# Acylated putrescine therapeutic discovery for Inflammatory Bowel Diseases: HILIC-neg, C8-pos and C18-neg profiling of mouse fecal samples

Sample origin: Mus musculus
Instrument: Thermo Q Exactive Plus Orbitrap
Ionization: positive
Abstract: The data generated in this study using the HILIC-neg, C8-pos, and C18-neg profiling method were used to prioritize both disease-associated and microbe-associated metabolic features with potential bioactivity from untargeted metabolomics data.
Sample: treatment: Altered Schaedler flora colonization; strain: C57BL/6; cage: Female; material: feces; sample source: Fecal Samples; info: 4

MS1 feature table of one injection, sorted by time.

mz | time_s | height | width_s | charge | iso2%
423.358 | 249 | 3.3e5 | 3 | 1 | -
390.298 | 250 | 9.3e5 | 8 | 1 | -
253.216 | 250 | 4.8e5 | 13 | 1 | -
368.316 | 250 | 1.0e6 | 9 | 1 | -
440.304 | 250 | 2.5e5 | 4 | 2 | -
320.256 | 251 | 7.3e5 | 7 | 1 | -
267.195 | 252 | 4.4e5 | 8 | 1 | -
307.188 | 252 | 2.6e5 | 7 | - | -
367.332 | 252 | 2.3e5 | 3 | 1 | -
436.303 | 252 | 2.3e5 | 9 | - | -
459.356 | 252 | 3.5e5 | 5 | 1 | -
564.394 | 252 | 2.1e5 | 3 | - | -
298.274 | 252 | 6.6e5 | 8 | 1 | -
467.385 | 252 | 2.8e5 | 5 | - | -
521.367 | 253 | 8.3e5 | 3 | 2 | -
565.393 | 253 | 3.7e5 | 4 | 2 | -
804.568 | 253 | 1.1e6 | 5 | 1 | -
317.209 | 253 | 1.0e6 | 5 | 1 | -
477.340 | 253 | 9.7e5 | 4 | 2 | -
455.327 | 253 | 9.1e5 | 4 | 2 | -
402.788 | 253 | 9.0e5 | 5 | 2 | -
499.354 | 253 | 8.7e5 | 4 | 2 | -
946.529 | 253 | 7.3e5 | 4 | 1 | 21
543.380 | 253 | 6.1e5 | 4 | 2 | -
241.216 | 253 | 3.4e5 | 9 | - | -
293.175 | 253 | 2.4e5 | 5 | - | -
252.159 | 253 | 1.9e5 | 4 | - | -
433.314 | 253 | 6.7e5 | 4 | 2 | -
616.463 | 253 | 2.1e5 | 5 | - | -
424.801 | 253 | 1.9e5 | 5 | 2 | -
275.222 | 254 | 9.8e5 | 3 | 1 | -
510.286 | 254 | 5.1e5 | 3 | 1 | -
308.279 | 254 | 3.3e5 | 10 | - | -
313.177 | 254 | 2.6e5 | 3 | - | -
291.253 | 254 | 4.6e5 | 10 | 1 | -
422.326 | 254 | 4.3e5 | 5 | 1 | -
273.206 | 255 | 5.7e5 | 7 | 1 | -
329.211 | 255 | 3.8e5 | 5 | - | -
503.320 | 255 | 3.2e5 | 3 | - | -
502.316 | 256 | 8.3e5 | 3 | - | -
485.290 | 256 | 5.7e5 | 3 | 1 | -
235.205 | 256 | 2.1e5 | 16 | - | -
393.307 | 256 | 4.4e5 | 6 | 1 | -
367.246 | 256 | 3.9e5 | 3 | 1 | -
327.253 | 256 | 2.5e5 | 4 | - | -
460.293 | 256 | 1.9e5 | 3 | - | -
282.279 | 256 | 7.4e5 | 3 | 1 | -
357.147 | 256 | 7.1e5 | 6 | 1 | -
504.320 | 256 | 2.8e5 | 3 | - | -
369.125 | 256 | 2.0e5 | 6 | 1 | -
425.134 | 256 | 1.9e5 | 6 | - | -
335.165 | 256 | 1.0e6 | 6 | 1 | -
469.325 | 256 | 3.4e5 | 3 | 2 | -
401.230 | 256 | 2.0e5 | 15 | - | -
419.117 | 256 | 1.9e5 | 6 | - | -
255.279 | 257 | 2.9e5 | 3 | 1 | -
366.300 | 257 | 6.3e5 | 10 | 1 | -
548.346 | 257 | 2.2e5 | 3 | - | -
424.364 | 257 | 2.0e5 | 3 | - | -
342.336 | 257 | 9.3e5 | 7 | 1 | -
388.282 | 257 | 3.5e5 | 8 | - | -
468.389 | 257 | 3.4e5 | 8 | 1 | -
580.887 | 258 | 2.8e5 | 5 | 2 | -
451.389 | 258 | 2.1e5 | 5 | - | -
512.416 | 258 | 1.9e5 | 5 | 1 | -
287.221 | 258 | 1.1e6 | 5 | - | -
467.384 | 258 | 4.1e5 | 3 | - | -
459.356 | 259 | 5.8e5 | 3 | 1 | -
346.271 | 259 | 5.5e5 | 3 | 1 | -
310.310 | 259 | 3.7e5 | 9 | - | -
532.384 | 259 | 2.6e5 | 7 | 1 | -
620.437 | 259 | 2.2e5 | 8 | - | -
400.306 | 259 | 1.9e5 | 9 | - | -
550.388 | 259 | 7.5e5 | 5 | - | -
319.224 | 259 | 7.4e5 | 6 | 1 | -
403.233 | 259 | 4.9e5 | 6 | 1 | -
404.337 | 259 | 3.4e5 | 7 | 1 | -
602.900 | 259 | 3.2e5 | 4 | 2 | -
444.332 | 259 | 2.4e5 | 7 | 1 | -
528.374 | 260 | 9.2e5 | 5 | - | -
374.363 | 260 | 7.8e5 | 3 | 1 | -
373.295 | 260 | 7.6e5 | 6 | 1 | -
572.400 | 260 | 6.3e5 | 4 | 2 | -
862.610 | 260 | 4.3e5 | 5 | 1 | -
594.413 | 260 | 3.7e5 | 4 | 2 | -
425.215 | 260 | 3.0e5 | 5 | 1 | -
576.411 | 260 | 2.8e5 | 8 | 1 | -
318.264 | 260 | 2.7e5 | 5 | - | -
288.225 | 260 | 2.0e5 | 5 | - | -
374.344 | 260 | 4.7e5 | 4 | - | -
488.358 | 260 | 2.3e5 | 7 | 1 | -
284.331 | 260 | 1.1e6 | 4 | 1 | -
506.361 | 260 | 9.4e5 | 5 | 2 | -
550.889 | 260 | 5.1e5 | 4 | - | -
431.808 | 260 | 4.1e5 | 5 | 2 | -
255.232 | 260 | 1.1e6 | 6 | 1 | -
390.321 | 260 | 1.1e6 | 6 | - | -
237.221 | 260 | 6.6e5 | 5 | 1 | -
528.876 | 260 | 5.2e5 | 5 | 1 | -
309.203 | 260 | 4.0e5 | 5 | 1 | -
484.348 | 261 | 1.0e6 | 5 | 2 | -
334.271 | 261 | 2.2e5 | 5 | - | -
462.335 | 261 | 6.3e5 | 5 | 2 | -
419.243 | 261 | 2.7e5 | 3 | 1 | -
441.324 | 261 | 2.4e5 | 5 | - | -
312.290 | 261 | 2.3e5 | 5 | - | -
411.251 | 261 | 2.0e5 | 6 | - | -
604.384 | 261 | 1.9e5 | 4 | 1 | -
437.349 | 261 | 1.1e6 | 3 | 1 | -
368.259 | 261 | 4.4e5 | 17 | - | -
391.325 | 261 | 2.6e5 | 6 | - | -
529.377 | 261 | 1.9e5 | 4 | - | -
624.913 | 262 | 2.5e5 | 4 | 2 | -
468.309 | 263 | 3.7e5 | 3 | 1 | -
501.355 | 263 | 7.8e5 | 7 | 1 | -
324.289 | 263 | 9.7e5 | 9 | - | -
328.267 | 264 | 5.7e5 | 18 | - | -
497.324 | 264 | 3.0e5 | 3 | - | -
357.279 | 264 | 2.2e5 | 4 | - | -
417.296 | 264 | 2.1e5 | 4 | - | -
529.458 | 264 | 3.9e5 | 4 | - | -
303.309 | 264 | 2.5e5 | 3 | - | -
342.300 | 264 | 2.4e5 | 4 | 1 | -
363.337 | 264 | 2.4e5 | 3 | 1 | -
325.292 | 264 | 2.0e5 | 8 | - | -
498.346 | 264 | 2.8e5 | 5 | 2 | -
520.359 | 264 | 1.9e5 | 4 | 2 | -
410.326 | 264 | 2.5e5 | 3 | 1 | -
535.354 | 265 | 1.0e6 | 4 | 1 | -
621.554 | 265 | 9.0e5 | 3 | 1 | 8
338.246 | 265 | 6.2e5 | 4 | 1 | -
451.390 | 265 | 3.8e5 | 4 | 1 | -
514.374 | 265 | 2.4e5 | 9 | - | -
297.082 | 265 | 3.8e5 | 7 | - | -
326.378 | 266 | 2.0e5 | 3 | - | -
328.321 | 266 | 3.6e5 | 4 | 1 | -
389.112 | 266 | 3.0e5 | 6 | 1 | -
609.908 | 266 | 2.1e5 | 5 | 1 | -
299.222 | 266 | 4.3e5 | 10 | - | -
453.298 | 266 | 4.7e5 | 4 | 1 | -
518.324 | 266 | 3.8e5 | 3 | 1 | -
308.295 | 266 | 2.2e5 | 8 | - | -
413.266 | 267 | 2.1e5 | 50 | - | -
343.227 | 267 | 2.0e5 | 5 | - | -
392.313 | 267 | 1.0e6 | 14 | 1 | -
370.332 | 267 | 6.7e5 | 14 | 1 | -
305.269 | 267 | 2.0e5 | 6 | - | -
346.332 | 267 | 6.7e5 | 6 | 1 | -
357.300 | 267 | 4.8e5 | 4 | 1 | -
458.322 | 267 | 3.9e5 | 11 | - | -
261.242 | 267 | 3.1e5 | 6 | 1 | -
297.242 | 268 | 1.1e6 | 5 | 1 | -
480.335 | 268 | 2.7e5 | 5 | - | -
580.412 | 268 | 1.9e5 | 5 | - | -
645.447 | 268 | 1.9e5 | 3 | 2 | -
448.363 | 268 | 2.8e5 | 3 | - | -
623.936 | 268 | 2.4e5 | 4 | 2 | -
402.358 | 268 | 7.6e5 | 4 | 1 | -
263.237 | 268 | 6.5e5 | 7 | 1 | -
601.421 | 268 | 5.4e5 | 5 | 2 | -
436.309 | 268 | 5.3e5 | 5 | 1 | -
631.921 | 268 | 3.3e5 | 4 | 2 | -
414.797 | 268 | 2.8e5 | 5 | - | -
458.824 | 268 | 2.2e5 | 5 | 2 | -
404.337 | 268 | 2.8e5 | 7 | 1 | -
535.382 | 269 | 9.6e5 | 5 | 2 | -
854.584 | 269 | 4.7e5 | 5 | 1 | 15
623.434 | 269 | 3.0e5 | 5 | 1 | -
466.374 | 269 | 2.0e5 | 7 | - | -
448.342 | 269 | 1.9e5 | 5 | - | -
469.343 | 269 | 1.1e6 | 6 | 2 | -
513.370 | 269 | 9.6e5 | 8 | 2 | -
321.240 | 269 | 9.6e5 | 6 | 1 | -
810.558 | 269 | 9.6e5 | 5 | 1 | 13
557.395 | 269 | 9.0e5 | 5 | 2 | -
579.408 | 269 | 7.9e5 | 5 | 2 | -
414.296 | 269 | 5.5e5 | 5 | 1 | -
316.285 | 269 | 4.7e5 | 7 | 1 | -
529.458 | 269 | 3.9e5 | 4 | 1 | -
294.240 | 269 | 3.7e5 | 8 | 1 | -
436.811 | 269 | 2.3e5 | 6 | 2 | -
344.352 | 269 | 1.1e6 | 9 | 1 | -
299.258 | 269 | 9.5e5 | 7 | 1 | -
272.258 | 269 | 7.2e5 | 7 | - | -
491.356 | 269 | 5.4e5 | 6 | 2 | -
345.229 | 269 | 4.1e5 | 7 | 1 | -
653.934 | 270 | 3.8e5 | 5 | 2 | -
306.277 | 270 | 5.2e5 | 4 | 1 | -
252.045 | 270 | 3.2e5 | 43 | - | -
410.324 | 271 | 5.7e5 | 3 | - | -
429.297 | 271 | 2.0e5 | 6 | - | -
331.224 | 271 | 8.5e5 | 5 | 1 | -
227.128 | 271 | 4.6e5 | 6 | - | -
250.178 | 271 | 2.5e5 | 6 | - | -
340.284 | 271 | 2.2e5 | 6 | 1 | -
472.363 | 271 | 2.0e5 | 7 | - | -
441.321 | 271 | 7.5e5 | 7 | 1 | -
494.324 | 271 | 4.9e5 | 6 | - | -
348.288 | 271 | 3.6e5 | 7 | 1 | -
485.347 | 271 | 2.6e5 | 7 | - | -
